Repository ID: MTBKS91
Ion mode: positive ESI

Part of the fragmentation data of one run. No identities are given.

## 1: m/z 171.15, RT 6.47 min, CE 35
pk 72.00 0.08; pk 88.96 1.00; pk 129.95 0.04

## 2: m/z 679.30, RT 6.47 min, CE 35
pk 464.23 0.18; pk 490.19 0.14; pk 508.17 0.08; pk 522.20 0.36; pk 603.27 0.04; pk 611.28 0.06; pk 629.29 0.14; pk 643.28 0.08; pk 647.25 1.00; pk 647.87 0.05; pk 661.26 0.06

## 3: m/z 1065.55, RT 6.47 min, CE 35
pk 399.34 0.09; pk 417.31 1.00; pk 418.31 0.27; pk 435.23 0.13; pk 436.32 0.05; pk 579.39 0.61; pk 580.42 0.27; pk 741.42 0.21; pk 742.52 0.11; pk 903.43 0.13; pk 904.48 0.08; pk 1016.63 0.06; pk 1017.66 0.08; pk 1028.61 0.06; pk 1029.64 0.05; pk 1034.65 0.05; pk 1047.66 0.13; pk 1048.68 0.07

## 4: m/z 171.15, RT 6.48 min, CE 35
pk 71.98 0.07; pk 88.95 1.00

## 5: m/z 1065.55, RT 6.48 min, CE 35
pk 325.02 0.04; pk 399.27 0.11; pk 417.35 1.00; pk 435.27 0.14; pk 579.34 0.69; pk 741.47 0.24; pk 903.50 0.09; pk 1016.66 0.06; pk 1046.63 0.10; pk 1047.62 0.08

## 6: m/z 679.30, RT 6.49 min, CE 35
pk 401.18 0.04; pk 464.19 0.19; pk 490.21 0.17; pk 508.19 0.08; pk 522.21 0.38; pk 603.28 0.05; pk 611.27 0.06; pk 629.27 0.15; pk 643.31 0.08; pk 647.26 1.00; pk 661.26 0.07

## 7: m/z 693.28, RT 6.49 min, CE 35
pk 255.17 0.05; pk 259.13 0.20; pk 301.13 0.55; pk 319.14 0.83; pk 325.13 0.08; pk 337.14 1.00; pk 357.13 0.14; pk 531.30 0.07; pk 536.14 0.06; pk 643.24 0.46; pk 657.27 0.28; pk 661.28 0.21; pk 675.19 0.98; pk 675.96 0.06

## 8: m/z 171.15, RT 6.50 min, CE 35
pk 72.01 0.09; pk 88.99 1.00

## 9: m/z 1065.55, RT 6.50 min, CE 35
pk 399.36 0.10; pk 416.70 0.05; pk 417.34 1.00; pk 435.22 0.13; pk 579.36 0.73; pk 741.44 0.24; pk 903.52 0.12; pk 1016.68 0.06; pk 1029.67 0.06; pk 1041.66 0.04; pk 1046.58 0.13; pk 1047.72 0.07

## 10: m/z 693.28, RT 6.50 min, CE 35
pk 259.08 0.23; pk 301.10 0.59; pk 315.21 0.04; pk 319.12 0.87; pk 325.11 0.10; pk 337.10 1.00; pk 357.12 0.14; pk 531.25 0.10; pk 536.18 0.08; pk 643.25 0.51; pk 657.25 0.28; pk 661.26 0.24; pk 674.40 0.12; pk 675.27 0.99

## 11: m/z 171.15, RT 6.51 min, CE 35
pk 71.99 0.10; pk 89.06 1.00

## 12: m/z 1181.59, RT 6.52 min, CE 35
pk 417.31 0.50; pk 435.26 0.05; pk 579.38 0.24; pk 581.29 0.07; pk 725.45 0.10; pk 887.55 0.07; pk 1018.63 0.05; pk 1019.60 1.00; pk 1020.26 0.06

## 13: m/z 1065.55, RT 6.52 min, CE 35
pk 399.34 0.09; pk 417.31 1.00; pk 435.24 0.13; pk 543.35 0.05; pk 579.35 0.60; pk 741.45 0.21; pk 903.51 0.10; pk 1016.66 0.04; pk 1028.67 0.04; pk 1046.59 0.09; pk 1047.59 0.06

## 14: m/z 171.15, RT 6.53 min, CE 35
pk 72.12 0.07; pk 88.95 1.00

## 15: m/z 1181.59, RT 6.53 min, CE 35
pk 399.21 0.04; pk 417.27 0.50; pk 435.29 0.05; pk 579.31 0.31; pk 581.31 0.07; pk 725.43 0.11; pk 741.45 0.04; pk 887.49 0.09; pk 1018.87 0.08; pk 1019.60 1.00

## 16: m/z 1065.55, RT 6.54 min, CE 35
pk 399.26 0.10; pk 417.26 1.00; pk 435.21 0.15; pk 543.33 0.05; pk 579.32 0.70; pk 741.41 0.25; pk 903.49 0.11; pk 1028.64 0.06; pk 1029.58 0.05; pk 1046.63 0.10; pk 1047.60 0.08

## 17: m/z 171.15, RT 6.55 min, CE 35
pk 71.98 0.08; pk 88.97 1.00

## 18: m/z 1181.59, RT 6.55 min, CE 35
pk 417.29 0.53; pk 435.30 0.04; pk 579.33 0.24; pk 581.33 0.08; pk 725.51 0.13; pk 741.45 0.04; pk 887.53 0.07; pk 1018.55 0.05; pk 1019.55 1.00

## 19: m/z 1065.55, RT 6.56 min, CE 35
pk 399.31 0.09; pk 417.31 1.00; pk 435.21 0.13; pk 579.38 0.68; pk 741.38 0.24; pk 903.49 0.10; pk 1028.61 0.06; pk 1029.61 0.06; pk 1032.53 0.05; pk 1046.59 0.10; pk 1047.60 0.08

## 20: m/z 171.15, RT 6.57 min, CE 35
pk 71.98 0.08; pk 89.02 1.00

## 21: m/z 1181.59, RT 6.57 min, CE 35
pk 417.31 0.45; pk 435.28 0.05; pk 579.37 0.19; pk 581.31 0.08; pk 725.47 0.11; pk 741.46 0.04; pk 887.58 0.07; pk 1019.58 1.00

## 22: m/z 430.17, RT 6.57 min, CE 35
pk 127.05 0.09; pk 137.08 0.07; pk 145.17 0.08; pk 161.11 0.07; pk 189.13 0.67; pk 207.12 0.23; pk 230.23 0.09; pk 231.11 1.00; pk 248.08 0.30; pk 249.09 0.16; pk 255.10 0.23; pk 266.07 0.30; pk 273.12 0.62; pk 359.11 0.25; pk 377.13 0.76; pk 395.12 0.12; pk 411.27 0.12; pk 412.32 0.11

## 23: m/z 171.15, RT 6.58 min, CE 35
pk 71.94 0.09; pk 88.94 1.00

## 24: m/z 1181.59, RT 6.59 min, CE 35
pk 417.28 0.45; pk 435.26 0.05; pk 543.37 0.04; pk 579.37 0.26; pk 581.35 0.09; pk 725.44 0.12; pk 887.53 0.05; pk 1018.55 0.05; pk 1019.57 1.00; pk 1020.26 0.05

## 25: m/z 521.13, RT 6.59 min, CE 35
pk 153.04 0.04; pk 273.10 1.00; pk 315.08 0.04; pk 503.14 0.06

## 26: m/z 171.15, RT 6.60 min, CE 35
pk 72.00 0.09; pk 89.04 1.00

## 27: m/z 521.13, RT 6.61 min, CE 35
pk 153.06 0.04; pk 273.10 1.00; pk 315.13 0.04; pk 503.15 0.06

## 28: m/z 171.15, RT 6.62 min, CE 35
pk 71.99 0.09; pk 88.96 1.00

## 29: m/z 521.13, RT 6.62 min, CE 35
pk 153.05 0.04; pk 273.03 1.00; pk 503.12 0.06

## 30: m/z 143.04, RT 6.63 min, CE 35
pk 101.98 1.00; pk 120.02 0.07; pk 125.05 0.16
